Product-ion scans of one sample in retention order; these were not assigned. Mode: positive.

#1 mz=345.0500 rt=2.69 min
mass/charge	Relative
104.992	222
127.016	10
148.998	21
180.979	24
219.040	30
227.069	23
249.050	36
262.899	21
262.982	351
263.123	26
267.060	8
280.909	10
313.022	77
345.048	999

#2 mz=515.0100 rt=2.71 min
mass/charge	Relative
104.992	260
123.042	28
128.954	21
186.996	999
268.917	80
268.999	864
350.920	23

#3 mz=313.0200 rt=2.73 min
mass/charge	Relative
123.036	252
137.096	177
139.107	98
181.105	999
183.077	372
185.133	195
195.087	488
197.104	88
209.091	259
225.098	757
226.952	150
231.066	667
237.209	82
239.145	298
252.113	83
253.120	279
255.151	417
267.257	182
269.074	124
281.137	216
295.177	636
296.210	115

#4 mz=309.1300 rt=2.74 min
mass/charge	Relative
123.086	272
137.011	115
144.928	245
179.152	309
181.153	123
193.066	207
195.044	218
205.172	94
207.134	268
209.157	243
221.094	337
226.984	872
235.113	198
237.016	150
247.179	158
249.115	891
250.065	112
251.120	739
263.165	132
273.282	129
277.218	91
291.146	999

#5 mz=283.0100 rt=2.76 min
mass/charge	Relative
104.992	6
123.042	9
133.086	12
169.047	5
181.083	6
195.100	14
195.135	6
209.079	43
223.095	5
225.075	6
241.097	5
255.113	5
265.104	8
265.143	6
283.012	999

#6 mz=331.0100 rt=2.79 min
mass/charge	Relative
183.200	94
197.140	94
203.188	578
231.177	117
235.222	90
243.293	89
249.070	458
253.109	611
255.164	115
256.247	114
262.991	118
271.154	420
272.135	87
273.098	210
285.190	263
287.215	101
295.263	102
299.091	376
303.285	97
312.379	146
313.203	999
314.238	256

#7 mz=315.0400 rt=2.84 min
mass/charge	Relative
123.130	82
181.164	127
183.143	82
186.153	55
187.075	113
209.255	74
211.164	128
227.227	103
233.159	89
254.253	59
255.127	346
256.202	68
257.109	69
269.256	236
271.225	66
273.048	83
279.095	134
283.085	599
287.214	155
296.241	76
297.172	999
298.205	240

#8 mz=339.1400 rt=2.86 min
mass/charge	Relative
123.122	183
137.084	110
181.126	88
193.171	149
207.175	87
209.161	421
221.095	87
223.084	100
225.036	183
235.201	104
239.117	116
251.140	444
265.163	227
267.188	146
277.306	130
279.158	740
281.264	185
293.241	183
303.289	165
307.219	177
321.198	999
322.271	108

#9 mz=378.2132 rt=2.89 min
mass/charge	Relative
85.083	179
99.133	591
109.073	122
111.054	280
113.076	379
115.143	434
123.091	260
125.159	156
155.198	181
156.168	95
157.157	584
171.069	126
231.263	96
248.129	182
311.264	157
318.171	220
320.236	126
327.216	108
343.239	355
359.251	111
360.258	740
361.164	999

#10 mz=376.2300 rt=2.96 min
mass/charge	Relative
99.067	335
101.074	40
109.094	44
111.059	54
113.125	80
115.125	49
123.036	59
125.091	32
141.138	44
157.038	422
164.994	40
169.183	80
170.950	31
183.079	33
215.231	38
299.253	62
301.170	53
316.101	42
317.021	34
341.189	330
358.162	185
359.185	999

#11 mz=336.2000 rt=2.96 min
mass/charge	Relative
97.065	690
101.060	622
113.061	388
115.902	438
123.080	883
131.070	631
160.817	395
189.997	453
199.955	390
235.805	374
273.917	452
278.021	430
289.788	399
318.209	999
318.254	425

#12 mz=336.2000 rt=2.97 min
mass/charge	Relative
109.098	40
113.092	47
131.096	97
138.125	48
155.174	41
157.073	79
168.194	38
169.087	57
222.142	74
248.267	71
272.130	49
274.336	32
276.188	126
277.139	131
278.073	31
290.241	65
294.175	57
300.189	133
301.236	124
304.279	36
318.214	999
319.173	424

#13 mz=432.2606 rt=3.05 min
mass/charge	Relative
113.048	56
123.067	60
195.076	45
227.089	52
303.217	77
313.227	49
319.118	52
321.083	90
322.936	50
345.264	129
355.396	53
356.316	46
359.294	74
373.272	271
375.218	99
377.173	68
387.261	89
397.190	141
398.316	126
414.682	149
415.324	730
416.344	999

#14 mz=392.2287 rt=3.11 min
mass/charge	Relative
97.101	227
99.063	299
111.049	96
113.032	263
115.053	152
123.048	106
125.068	85
153.150	85
157.040	316
167.169	81
169.093	120
262.235	80
315.297	101
329.225	90
332.188	184
337.053	574
341.145	168
356.251	102
357.208	367
373.284	141
374.266	714
375.173	999

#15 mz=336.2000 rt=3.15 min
mass/charge	Relative
97.081	210
99.137	150
101.070	170
113.112	120
115.120	178
123.135	98
131.081	126
189.230	59
191.188	61
206.252	64
222.214	72
248.182	102
269.165	111
276.255	168
277.170	577
278.266	78
285.139	88
294.360	62
301.305	146
308.244	60
318.217	999
319.201	669

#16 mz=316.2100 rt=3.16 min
mass/charge	Relative
85.028	42
155.138	21
176.116	170
184.166	42
216.098	999
239.207	77
255.223	23
256.184	108
257.204	241
260.224	83
270.334	28
280.130	21
281.166	84
298.206	117
299.136	588

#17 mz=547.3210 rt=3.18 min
mass/charge	Relative
267.154	69
269.089	95
341.184	56
343.126	77
357.265	184
374.217	66
401.322	59
417.296	513
449.119	61
459.239	115
470.256	75
471.310	69
473.270	72
487.368	174
489.375	84
503.373	83
511.455	70
512.354	231
515.366	85
528.629	157
529.346	999
530.303	790

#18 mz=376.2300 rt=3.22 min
mass/charge	Relative
97.093	104
99.058	362
109.130	45
111.106	58
113.077	107
115.061	78
124.930	37
127.132	53
139.154	42
141.158	59
155.120	43
157.087	452
169.172	83
209.090	50
299.161	70
316.143	48
317.188	37
331.186	53
341.260	410
357.387	39
358.301	240
359.165	999

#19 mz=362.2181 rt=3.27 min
mass/charge	Relative
97.056	156
99.113	223
101.110	125
109.013	34
111.144	96
113.133	147
115.146	75
121.077	32
123.057	107
153.091	34
157.121	215
171.126	41
215.217	43
232.241	47
264.038	36
285.145	72
287.193	49
295.171	36
302.004	56
303.273	50
327.015	136
345.196	999

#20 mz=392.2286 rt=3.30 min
mass/charge	Relative
97.061	182
99.061	231
101.032	59
113.102	262
115.072	105
123.124	69
125.122	68
127.129	94
141.090	59
153.129	62
157.012	178
171.145	74
280.235	85
325.235	57
329.273	104
332.211	113
341.212	73
346.368	76
356.204	70
357.167	354
374.309	590
375.163	999

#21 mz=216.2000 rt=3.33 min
mass/charge	Relative
100.115	167
114.055	9
137.157	5
155.187	8
157.971	17
170.182	6
174.194	6
175.019	13
187.134	8
188.130	12
199.182	91
216.204	999

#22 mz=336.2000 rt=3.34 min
mass/charge	Relative
97.132	99
99.079	106
111.075	92
121.080	47
123.065	120
124.126	53
141.132	66
169.147	56
215.144	74
248.190	95
260.180	45
269.236	58
276.171	157
277.164	77
278.181	66
285.248	81
290.309	77
294.263	76
300.261	131
301.094	73
318.171	999
319.249	464

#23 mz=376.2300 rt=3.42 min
mass/charge	Relative
97.099	79
99.045	323
101.133	39
109.060	58
111.097	57
113.046	99
115.118	58
123.088	65
139.136	42
141.159	61
157.060	522
169.138	61
171.129	38
209.158	42
215.126	38
299.239	68
301.280	43
316.185	61
325.167	43
341.148	391
358.387	170
359.212	999

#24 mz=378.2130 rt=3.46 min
mass/charge	Relative
85.090	73
97.000	201
99.038	353
101.096	214
111.140	120
113.053	249
115.111	272
123.054	145
141.151	223
142.061	130
155.190	65
157.055	267
159.178	86
171.114	70
231.162	80
248.125	259
318.220	104
319.258	58
343.152	126
360.262	534
361.184	641
378.208	999

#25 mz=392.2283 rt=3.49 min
mass/charge	Relative
97.111	128
99.138	188
101.130	66
111.033	69
113.073	188
115.127	86
123.132	108
137.148	47
149.109	54
157.042	201
219.089	46
243.177	45
262.244	72
280.189	70
329.334	98
332.315	85
334.357	43
341.323	69
357.289	293
374.359	563
375.240	999
384.337	49

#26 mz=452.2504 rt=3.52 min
mass/charge	Relative
97.072	210
99.079	275
101.112	104
111.135	189
113.138	293
115.119	108
123.074	161
157.107	222
322.245	95
338.346	87
388.239	553
392.347	152
393.386	97
395.182	340
396.147	727
406.411	87
417.266	127
418.329	148
433.292	349
434.276	999
435.244	441
443.880	123

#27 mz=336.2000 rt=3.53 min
mass/charge	Relative
97.065	999
99.044	901
123.080	717
131.071	531
138.090	454
168.981	353
189.156	435
219.153	398
257.044	385
276.130	501
318.169	567
318.211	771

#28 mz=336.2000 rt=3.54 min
mass/charge	Relative
97.064	29
99.054	28
101.049	49
113.052	26
114.989	53
123.074	47
131.039	23
141.130	30
157.063	37
163.170	23
206.228	23
215.158	23
248.205	24
276.098	70
278.291	53
285.212	25
290.221	30
292.238	32
301.287	58
318.280	380
319.280	199
336.195	999

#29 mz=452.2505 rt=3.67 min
mass/charge	Relative
97.018	106
99.004	281
101.083	75
111.151	110
113.122	320
115.137	122
123.034	166
156.949	181
322.245	74
363.341	91
388.180	540
389.231	82
392.257	126
394.296	110
395.107	293
396.138	718
415.982	83
417.268	105
418.173	93
433.210	226
434.221	999
435.254	436

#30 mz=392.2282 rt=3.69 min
mass/charge	Relative
97.080	147
99.047	277
111.128	87
113.129	247
115.144	152
123.124	133
125.085	82
127.037	77
149.119	71
157.033	259
165.150	64
169.103	76
171.164	97
262.208	91
332.243	141
334.194	85
341.225	63
356.337	80
357.247	367
373.209	140
374.245	667
375.185	999

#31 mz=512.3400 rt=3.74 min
mass/charge	Relative
104.107	412
184.074	999
258.111	24
494.325	144
512.335	707

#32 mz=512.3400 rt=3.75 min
mass/charge	Relative
184.068	252
454.340	20
494.350	999
495.336	136
503.415	45

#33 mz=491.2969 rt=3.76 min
mass/charge	Relative
111.104	137
112.996	117
115.104	70
123.072	153
125.139	83
139.163	77
157.114	181
183.200	66
215.128	70
317.312	77
319.241	72
362.215	292
404.291	85
415.239	97
417.254	87
432.387	256
439.291	68
446.359	80
457.190	318
473.216	125
474.429	999
475.241	736

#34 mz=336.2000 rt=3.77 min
mass/charge	Relative
97.065	478
108.994	314
115.075	490
123.081	425
138.078	316
152.067	284
202.116	276
218.877	330
276.167	310
290.723	312
318.173	434
318.206	999
318.244	335

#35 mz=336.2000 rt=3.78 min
mass/charge	Relative
97.115	157
99.121	80
101.112	74
109.142	58
111.141	75
115.122	129
123.118	161
131.138	100
155.148	58
165.118	50
178.211	53
201.158	53
248.296	93
276.167	72
277.217	72
278.168	93
290.308	72
300.119	147
301.199	113
318.223	999
319.208	636
327.209	62

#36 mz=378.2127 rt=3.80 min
mass/charge	Relative
95.129	107
97.133	335
99.104	523
101.133	291
109.150	120
111.130	223
113.074	303
115.066	384
123.076	231
139.125	133
141.146	172
157.137	340
194.810	98
203.134	79
231.143	79
248.171	261
318.212	163
320.780	78
332.326	94
343.276	295
360.165	852
361.213	999

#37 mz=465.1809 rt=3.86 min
mass/charge	Relative
331.133	38
377.099	30
387.217	634
409.090	554
433.145	999
447.259	51

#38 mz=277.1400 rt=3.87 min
mass/charge	Relative
149.024	999
161.060	28
175.076	125
203.071	119
221.081	57
277.143	161

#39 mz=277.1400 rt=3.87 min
mass/charge	Relative
123.115	22
149.018	843
165.117	30
175.119	22
203.056	999
203.818	24
205.063	420
217.149	29
219.156	26
221.096	108
231.158	26
235.219	28
241.203	21
249.171	28
259.202	197
260.167	31

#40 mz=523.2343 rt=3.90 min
mass/charge	Relative
251.167	136
277.236	135
279.210	182
281.267	138
295.098	135
335.173	197
336.996	188
351.210	164
393.229	321
409.312	282
423.269	206
435.261	268
449.328	154
463.373	511
465.205	999
477.340	214
479.310	140
487.441	160
504.488	347
505.308	938
506.189	169
514.864	250

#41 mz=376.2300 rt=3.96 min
mass/charge	Relative
97.088	118
99.048	339
101.035	42
109.145	52
111.072	77
113.025	87
115.056	46
123.066	59
125.121	41
127.114	41
141.091	60
147.021	47
157.031	522
169.107	96
299.207	65
301.027	47
316.141	47
321.141	121
341.173	373
357.330	38
358.356	195
359.166	999

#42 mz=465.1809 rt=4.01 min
mass/charge	Relative
331.147	36
377.219	26
387.205	640
409.086	579
433.149	999
433.779	27
447.383	26

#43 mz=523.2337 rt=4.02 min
mass/charge	Relative
137.120	72
207.202	71
251.243	90
265.104	93
281.097	92
295.162	118
335.225	135
337.239	74
349.212	81
393.300	235
409.164	133
421.180	74
435.329	155
449.402	78
462.672	109
463.342	262
465.104	999
477.370	132
504.448	267
505.272	688
506.225	187
514.257	120

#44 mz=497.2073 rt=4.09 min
mass/charge	Relative
197.082	129
301.147	25
401.260	454
409.239	24
419.242	999
419.869	31
440.185	45
441.190	61
447.205	212
465.200	586
479.225	317

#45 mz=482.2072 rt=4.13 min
mass/charge	Relative
123.020	23
237.094	29
281.184	28
295.178	29
309.194	33
351.259	38
352.149	34
367.247	23
393.215	39
419.338	30
421.244	65
422.258	72
423.243	28
424.193	21
425.064	22
446.343	23
447.185	36
463.340	113
464.280	230
465.195	999
473.873	22

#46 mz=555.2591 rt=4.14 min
mass/charge	Relative
123.042	999
133.086	311
137.058	368
181.084	388
193.084	297
195.099	291
197.058	430
209.080	240
223.095	204
237.111	493
239.048	209
245.094	452
251.126	205
253.104	235
267.120	207
295.152	344
301.158	338
311.150	261
401.210	541
419.221	440
423.002	373
497.207	195

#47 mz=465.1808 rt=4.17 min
mass/charge	Relative
331.181	36
377.110	26
387.261	607
409.158	660
433.208	999

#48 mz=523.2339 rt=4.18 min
mass/charge	Relative
277.043	65
279.210	75
295.089	87
307.274	57
309.180	62
321.209	58
323.142	55
337.160	61
349.256	54
365.226	96
377.202	54
393.217	134
407.375	55
423.238	62
435.273	65
463.275	380
465.257	999
477.370	89
488.174	60
504.507	211
505.297	448
506.043	173

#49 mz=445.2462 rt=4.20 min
mass/charge	Relative
181.148	58
253.202	115
255.150	106
271.239	402
313.267	120
329.190	88
357.203	105
381.379	62
383.173	59
385.232	160
387.278	114
389.224	52
399.294	196
400.407	59
401.447	82
409.376	142
410.262	182
426.493	128
427.346	999
428.265	387
429.176	357
436.855	274

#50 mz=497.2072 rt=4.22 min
mass/charge	Relative
197.085	142
301.156	23
401.249	440
419.226	999
419.916	30
440.198	25
441.166	50
447.184	222
465.190	624
479.235	300

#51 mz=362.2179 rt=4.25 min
mass/charge	Relative
97.130	98
99.001	198
101.124	127
111.002	86
113.117	160
115.148	79
123.054	79
139.102	45
157.082	165
171.160	34
181.167	63
215.084	58
285.164	47
287.267	34
295.309	33
302.150	74
303.128	53
317.200	45
319.226	44
327.137	105
344.306	272
345.183	999

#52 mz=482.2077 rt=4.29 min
mass/charge	Relative
352.276	21
422.351	26
463.535	45
465.214	999
482.214	117

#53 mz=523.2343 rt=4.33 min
mass/charge	Relative
237.121	23
279.195	22
321.153	21
323.221	48
325.281	27
335.230	22
365.204	22
379.264	24
391.334	30
393.185	65
417.317	27
445.190	24
463.262	100
465.146	999
466.159	23
479.155	25
487.135	29
491.463	21
504.613	64
505.297	143
506.157	30
523.228	333

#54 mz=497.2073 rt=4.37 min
mass/charge	Relative
197.076	125
301.199	23
401.274	408
419.251	999
441.199	47
447.242	210
465.209	590
479.252	284

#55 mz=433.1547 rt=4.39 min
mass/charge	Relative
147.049	21
321.043	187
347.082	42
377.100	999
415.283	34
416.241	21

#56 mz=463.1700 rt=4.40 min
mass/charge	Relative
275.009	106
351.040	177
407.103	999
463.165	305

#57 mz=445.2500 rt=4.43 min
mass/charge	Relative
197.082	87
253.146	110
255.115	110
313.268	94
315.161	87
347.129	78
357.262	106
363.233	56
385.111	342
387.252	62
389.318	84
399.368	131
400.319	85
409.379	176
410.327	90
413.427	69
417.394	63
426.351	163
427.400	999
428.320	543
429.150	501
436.889	486

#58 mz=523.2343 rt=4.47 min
mass/charge	Relative
279.230	24
393.362	41
463.206	49
465.165	999
505.209	82

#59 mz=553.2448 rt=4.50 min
mass/charge	Relative
251.067	20
309.313	30
339.346	21
363.280	21
423.248	51
464.328	21
465.200	194
466.218	159
479.211	30
493.131	74
495.212	999
495.997	22
535.328	77

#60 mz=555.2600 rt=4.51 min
mass/charge	Relative
237.160	38
251.249	26
253.131	27
267.125	27
281.215	24
309.240	47
311.123	39
325.279	22
367.219	41
425.357	106
465.244	104
466.295	101
467.324	66
481.348	42
495.281	86
496.278	97
497.245	999
511.344	25
523.316	23
537.484	128
538.391	36
546.810	118

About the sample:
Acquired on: LTQ Velos ETD
Study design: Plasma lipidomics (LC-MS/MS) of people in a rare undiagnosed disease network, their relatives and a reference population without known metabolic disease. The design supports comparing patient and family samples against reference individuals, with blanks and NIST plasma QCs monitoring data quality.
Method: LC-MS/MS lipidomics positive mode
Run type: pooled QC
Study: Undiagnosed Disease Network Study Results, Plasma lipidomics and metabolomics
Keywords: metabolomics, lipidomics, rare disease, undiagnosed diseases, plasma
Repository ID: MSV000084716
